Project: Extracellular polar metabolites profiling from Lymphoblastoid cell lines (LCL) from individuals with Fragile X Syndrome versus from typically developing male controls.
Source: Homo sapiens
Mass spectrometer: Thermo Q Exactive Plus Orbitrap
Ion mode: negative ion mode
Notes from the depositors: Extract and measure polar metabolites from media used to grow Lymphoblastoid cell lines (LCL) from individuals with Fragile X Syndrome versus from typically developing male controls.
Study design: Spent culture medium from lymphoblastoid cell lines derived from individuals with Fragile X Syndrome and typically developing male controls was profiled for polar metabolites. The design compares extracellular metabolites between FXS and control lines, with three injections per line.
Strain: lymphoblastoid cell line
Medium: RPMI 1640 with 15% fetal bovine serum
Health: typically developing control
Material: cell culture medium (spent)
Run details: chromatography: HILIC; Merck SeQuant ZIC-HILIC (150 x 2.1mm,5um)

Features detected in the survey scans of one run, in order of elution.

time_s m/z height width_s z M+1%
580 87.007 3.3e5 10 - -
580 412.883 2.4e5 27 - -
580 254.067 1.2e5 13 - -
580 133.008 1.1e5 7 - -
580 398.886 1.0e5 16 - -
580 182.996 9.9e4 32 - -
580 236.056 7.6e4 20 1 8
580 201.989 5.2e4 6 - -
580 250.856 5.0e4 18 - -
580 513.823 4.9e4 14 - -
580 258.992 4.7e4 13 - -
581 391.113 5.7e4 10 1 9
582 181.071 2.8e5 19 - -
582 179.046 9.9e4 7 - -
582 534.805 9.3e4 18 - -
582 259.022 8.2e4 18 - -
582 136.961 7.7e4 20 - -
582 333.060 6.5e4 13 - -
582 416.842 6.2e4 10 - -
582 170.899 5.6e4 14 - -
582 91.039 5.6e4 6 - -
582 510.861 5.3e4 22 - -
583 96.965 3.4e5 9 - -
583 96.959 3.1e5 13 - -
583 390.901 2.6e5 19 - -
583 135.017 1.5e5 13 - -
583 96.999 1.1e5 14 - -
583 180.066 1.1e5 24 - -
585 159.067 4.8e5 21 - -
585 108.019 3.3e5 11 - -
585 93.008 3.2e5 9 - -
585 124.050 3.2e5 17 - -
585 162.066 3.1e5 19 - -
585 110.035 3.1e5 9 - -
585 125.034 2.5e5 14 - -
585 184.062 2.0e5 17 - -
585 120.019 1.4e5 7 - -
585 160.062 1.3e5 11 - -
585 96.055 1.2e5 14 - -
585 135.030 1.1e5 10 - -
585 170.996 1.0e5 37 - -
585 225.089 1.0e5 7 - -
585 72.992 8.5e4 13 - -
585 230.997 7.3e4 14 - -
585 165.018 6.7e4 33 - -
585 241.084 6.5e4 10 - -
585 595.145 6.2e4 21 1 36
585 232.084 5.3e4 7 - -
586 121.051 4.5e5 10 - -
586 125.023 3.3e5 20 - -
586 99.007 1.8e5 24 - -
586 138.066 1.4e5 13 - -
586 214.073 1.3e5 7 - -
586 177.040 1.1e5 17 - -
586 183.067 8.6e4 9 - -
586 112.050 7.2e4 51 - -
586 238.977 5.7e4 13 - -
587 412.870 2.9e5 28 - -
587 225.061 2.8e5 15 1 15
587 123.055 2.6e5 6 - -
587 159.029 1.6e5 21 - -
587 164.046 1.4e5 6 - -
587 239.077 1.0e5 13 - -
587 221.060 5.1e4 10 - -
587 447.818 4.8e4 27 - -
589 265.148 1.4e5 17 1 11
589 409.146 1.2e5 16 - -
589 434.865 8.8e4 37 - -
589 358.985 5.9e4 11 - -
589 263.003 5.6e4 13 - -
589 146.024 5.5e4 7 - -
589 176.071 5.5e4 90 - -
589 138.970 5.0e4 10 - -
589 98.966 4.9e4 36 - -
590 401.070 3.5e5 11 1 15
590 311.169 3.3e5 28 1 18
590 96.960 2.7e5 4 - -
590 423.162 2.2e5 19 1 29
590 141.018 1.9e5 16 - -
590 339.200 1.5e5 19 - -
590 297.153 1.3e5 17 1 11
590 326.188 1.0e5 22 - -
590 299.015 7.9e4 13 - -
590 78.962 6.2e4 6 - -
590 499.047 6.0e4 10 1 10
590 437.177 5.9e4 22 1 24
590 532.843 5.6e4 21 - -
590 219.036 5.1e4 6 - -
592 179.884 4.5e5 17 1 11
592 198.893 3.8e5 19 - -
592 254.913 3.8e5 17 - -
592 308.099 3.7e5 10 1 11
592 176.889 2.1e5 17 - -
592 277.033 1.6e5 13 - -
592 406.076 7.1e4 8 1 10
592 110.975 5.8e4 19 - -
592 434.852 5.5e4 46 - -
592 278.981 1.7e5 10 1 15
592 532.827 6.0e4 39 - -
593 236.902 2.5e5 16 - -
593 96.972 1.0e5 7 - -
593 180.882 9.5e4 19 - -
593 354.839 7.5e4 13 1 14
593 494.001 5.3e4 20 - -
593 294.083 4.8e4 11 1 10
595 119.034 6.2e4 13 - -
595 140.045 4.8e4 7 - -
596 91.029 4.6e5 4 - -
596 152.985 2.9e5 14 - -
596 191.093 5.9e4 22 - -
596 169.097 5.5e4 64 - -
597 220.976 9.6e4 17 - -
597 196.886 6.4e4 9 - -
597 294.825 4.8e4 11 - -
597 298.046 4.6e4 10 - -
599 221.030 1.1e5 18 - -
599 124.006 4.9e4 14 - -
602 91.029 3.9e5 6 - -
602 196.903 6.4e4 19 - -
605 76.969 4.4e5 16 - -
605 178.050 1.1e5 20 - -
605 228.089 8.1e4 7 - -
606 275.872 5.3e4 37 - -
608 96.976 7.9e4 61 - -
608 88.003 7.1e4 27 - -
608 289.116 6.4e4 10 - -
608 135.066 6.1e4 17 - -
608 165.077 5.0e4 23 - -
608 98.035 4.8e4 12 - -
609 335.157 4.1e5 13 1 13
609 90.008 3.8e5 57 - -
609 98.023 3.8e5 9 - -
609 274.872 3.1e5 38 - -
609 93.008 2.4e5 13 - -
609 336.888 9.5e4 55 - -
609 135.030 8.2e4 26 - -
609 164.082 7.6e4 16 - -
609 215.114 7.1e4 13 - -
609 162.078 6.7e4 32 - -
609 203.093 6.6e4 20 - -
609 204.088 6.6e4 16 - -
609 147.030 6.1e4 23 - -
609 211.073 6.1e4 20 - -
609 205.072 6.0e4 25 - -
609 155.035 6.0e4 10 - -
609 137.046 5.7e4 9 - -
609 118.003 5.6e4 12 - -
609 215.093 5.6e4 6 - -
609 231.006 5.4e4 24 - -
609 193.072 5.2e4 16 - -
609 182.046 5.0e4 16 - -
609 141.066 4.8e4 12 - -
609 148.062 4.8e4 14 - -
609 135.019 4.8e4 14 - -
610 391.113 9.8e4 13 1 16
610 352.850 5.0e4 33 - -
612 173.092 1.4e5 14 - -
613 134.894 4.5e5 26 - -
613 91.029 3.5e5 7 - -
613 87.007 2.4e5 76 - -
615 307.151 1.5e5 13 - -
615 187.108 4.6e4 10 - -
616 230.997 7.1e4 15 - -
618 76.969 4.0e5 6 - -
621 117.927 2.9e5 33 - -
621 368.059 1.0e5 12 1 10
621 200.972 7.0e4 19 - -
621 220.064 6.0e4 4 - -
622 118.997 1.6e5 13 - -
622 201.964 1.6e5 17 - -
622 275.089 8.0e4 11 - -
622 217.853 5.4e4 41 - -
622 259.013 5.8e4 18 - -
623 440.133 3.1e5 13 1 24
623 219.562 2.3e5 13 - -
623 94.003 7.6e4 9 - -
623 136.006 5.0e4 19 - -
625 76.969 4.0e5 7 - -
625 216.853 2.3e5 42 - -
625 294.831 1.4e5 36 - -
625 146.054 8.7e4 13 - -
625 132.019 8.6e4 12 - -
625 174.078 8.4e4 41 - -
625 203.093 8.3e4 9 - -
625 96.055 8.0e4 51 - -
625 147.030 7.7e4 10 - -
625 165.077 6.8e4 9 - -
625 140.045 6.4e4 28 - -
625 238.898 6.2e4 36 1 6
625 155.035 6.1e4 10 - -
625 226.073 6.0e4 6 - -
625 177.041 5.6e4 19 - -
625 191.093 5.5e4 28 - -
625 135.019 5.3e4 9 - -
625 98.035 4.8e4 6 - -
625 215.093 4.7e4 6 - -
625 151.062 4.7e4 6 - -
625 153.030 4.6e4 33 - -
626 220.899 5.5e4 40 - -
626 199.073 5.2e4 26 - -
628 192.911 1.2e5 38 - -
629 96.959 1.7e5 9 - -
631 76.969 3.9e5 6 - -
631 146.045 3.5e5 15 - -
631 195.905 3.4e5 41 - -
631 190.035 1.0e5 12 - -
631 139.039 1.0e5 12 - -
632 80.964 4.8e5 9 - -
632 272.883 3.2e5 30 - -
632 176.941 7.9e4 33 - -
632 273.883 7.3e4 31 - -
632 665.216 4.6e4 22 1 31
635 196.903 8.0e4 20 - -
635 199.062 6.9e4 16 - -
635 155.035 6.6e4 13 - -
635 142.040 6.2e4 25 - -
635 302.147 6.0e4 10 1 29
635 172.051 4.9e4 18 - -
637 161.913 9.9e4 32 - -
637 187.024 7.5e4 13 - -
637 158.943 6.9e4 31 - -
638 91.029 3.8e5 4 - -
638 117.927 3.7e5 23 1 9
638 205.035 1.7e5 18 - -
638 135.030 5.9e4 10 - -
638 98.035 5.2e4 15 - -
640 201.135 1.2e5 16 - -
640 85.998 9.2e4 45 - -
640 146.054 6.2e4 9 - -
640 137.046 4.7e4 10 - -
641 194.900 4.8e4 9 - -
642 76.969 4.7e5 17 - -
642 88.987 3.7e5 15 - -
642 216.918 1.4e5 10 - -
642 178.061 7.6e4 52 - -
642 110.043 5.6e4 35 - -
642 104.024 4.8e4 9 - -
643 296.820 1.7e5 6 1 23
644 194.936 1.4e5 9 - -
644 287.008 7.8e4 13 1 5
644 115.920 7.7e4 16 - -
644 336.868 5.1e4 7 - -
645 80.964 4.8e5 12 - -
645 118.941 3.1e5 7 - -
645 79.956 1.3e5 6 - -
645 168.980 8.6e4 32 - -
645 91.930 6.6e4 67 - -
645 158.934 5.1e4 9 - -
646 250.837 9.4e4 23 - -
647 138.970 4.5e5 7 - -
647 268.997 4.4e5 15 1 7
647 97.958 2.9e5 6 - -
647 96.955 1.7e5 6 - -
647 194.890 1.5e5 20 - -
647 251.867 5.8e4 7 - -
650 122.035 4.3e5 35 - -
650 98.023 4.2e5 54 - -
650 108.019 2.4e5 20 - -
650 336.859 2.3e5 19 - -
650 94.003 1.4e5 6 - -
650 160.062 8.4e4 6 - -
650 194.916 7.3e4 12 - -
650 314.876 6.9e4 22 - -
650 204.088 6.7e4 4 - -
650 135.066 6.1e4 6 - -
650 226.073 6.0e4 3 - -
650 180.882 5.5e4 16 - -
650 203.057 5.3e4 7 - -
650 220.083 5.2e4 5 - -
650 170.889 5.0e4 17 - -
650 137.940 4.8e4 10 - -
650 177.041 4.8e4 6 - -
650 149.035 4.6e4 6 - -
651 260.839 4.8e5 15 - -
651 97.958 4.7e5 4 - -
651 179.882 4.4e5 17 - -
651 276.842 4.0e5 13 - -
651 118.941 3.9e5 6 - -
651 174.937 3.2e5 20 - -
651 261.835 3.0e5 15 - -
651 79.956 2.8e5 6 - -
651 111.007 2.4e5 9 - -
651 198.880 8.4e4 17 - -
653 348.815 7.0e4 17 - -
653 141.018 4.6e4 7 - -
654 197.885 2.9e5 20 1 12
654 176.916 2.6e5 15 - -
654 195.926 2.3e5 15 - -
654 257.845 2.1e5 14 - -
654 143.915 1.3e5 33 - -
654 434.813 1.2e5 17 - -
654 218.905 1.1e5 22 - -
654 110.999 5.5e4 39 - -
654 236.883 5.5e4 12 - -
656 118.941 4.4e5 12 - -
656 136.939 1.7e5 20 - -
656 137.023 9.6e4 26 - -
656 277.842 6.3e4 10 1 4
656 261.844 5.7e4 15 - -
656 164.115 4.6e4 38 - -
657 96.956 3.9e5 9 - -
657 314.865 2.3e5 17 - -
657 96.989 1.4e5 15 - -
657 97.963 8.3e4 13 - -
657 316.861 5.9e4 17 - -
658 96.962 3.3e5 12 - -
658 218.977 7.0e4 19 - -
660 76.969 4.6e5 10 - -
660 116.070 3.6e5 32 - -
660 353.899 1.8e5 8 1 14
660 288.987 5.5e4 7 - -
660 456.808 8.9e4 19 - -
661 184.954 9.9e4 9 - -
661 134.071 7.8e4 19 - -
661 155.035 5.1e4 6 - -
661 238.879 4.6e4 6 - -
662 294.993 9.6e4 12 1 4
663 130.040 4.0e5 19 - -
663 175.062 3.3e5 7 - -
663 184.062 1.4e5 7 - -
663 201.077 1.3e5 17 - -
663 164.046 1.3e5 9 - -
663 150.030 1.1e5 7 - -
663 174.066 1.0e5 7 - -
663 213.089 1.0e5 9 - -
663 156.056 1.0e5 7 - -
663 228.089 9.7e4 7 1 4
663 225.089 9.0e4 7 - -
663 119.060 8.9e4 7 - -
663 161.082 8.7e4 7 - -
663 159.030 8.1e4 7 - -
663 158.071 8.0e4 7 - -
663 89.013 7.9e4 7 - -
663 169.051 7.8e4 9 - -
663 200.057 7.7e4 9 - -
663 158.035 7.5e4 7 - -
663 142.040 7.3e4 6 - -
663 178.061 7.2e4 10 - -
663 176.046 7.0e4 7 - -
663 176.057 6.9e4 12 - -
663 241.084 6.8e4 6 - -
663 204.088 6.6e4 6 - -
663 237.089 6.5e4 7 - -
663 162.077 6.3e4 9 - -
663 118.003 6.0e4 10 - -
663 160.062 5.8e4 9 - -
663 226.073 5.6e4 7 - -
663 239.105 5.4e4 7 - -
663 170.046 5.4e4 7 - -
663 172.051 5.4e4 6 - -
663 162.030 5.3e4 7 - -
663 203.057 5.3e4 15 - -
663 223.073 5.0e4 5 - -
663 217.073 5.0e4 6 - -
663 177.041 4.9e4 7 - -
663 267.100 4.6e4 4 - -
663 176.082 4.6e4 22 - -
664 216.918 1.2e5 9 - -
664 178.883 7.1e4 13 - -
664 158.934 6.5e4 13 - -
664 336.868 4.7e4 4 - -
666 145.061 4.8e5 7 - -
666 132.899 2.5e5 9 - -
666 146.045 2.1e5 9 - -
666 379.069 1.2e5 4 - -
666 278.981 9.5e4 3 - -
666 307.113 6.6e4 7 - -
667 212.989 5.3e4 13 - -
669 175.024 8.6e4 12 - -
669 98.966 5.9e4 12 - -
670 205.035 5.2e4 19 - -
670 194.946 4.7e4 36 - -
672 98.023 3.9e5 7 - -
672 74.992 2.6e5 97 - -
672 136.948 1.0e5 18 - -
672 272.883 8.9e4 19 - -
672 176.941 8.0e4 15 - -
672 155.035 5.2e4 16 - -
672 196.903 5.0e4 26 - -
672 140.045 4.7e4 28 - -
673 192.911 7.1e4 20 - -
673 118.950 5.6e4 23 - -
674 176.935 4.7e4 36 - -
677 216.928 9.9e4 61 - -
677 158.943 6.4e4 18 - -
677 160.062 5.6e4 15 - -
677 142.040 4.7e4 15 - -
682 98.023 3.3e5 7 - -
682 128.071 5.4e4 25 - -
683 94.003 6.3e4 9 - -
686 371.000 4.8e4 20 - -
688 98.023 3.6e5 12 1 7
688 216.060 6.6e4 28 - -
688 100.932 5.0e4 20 - -
689 154.061 1.6e5 34 - -
689 383.119 6.8e4 15 1 23
689 319.092 6.0e4 15 - -
689 174.946 5.4e4 61 - -
689 161.092 5.1e4 17 - -
689 131.070 5.1e4 41 - -
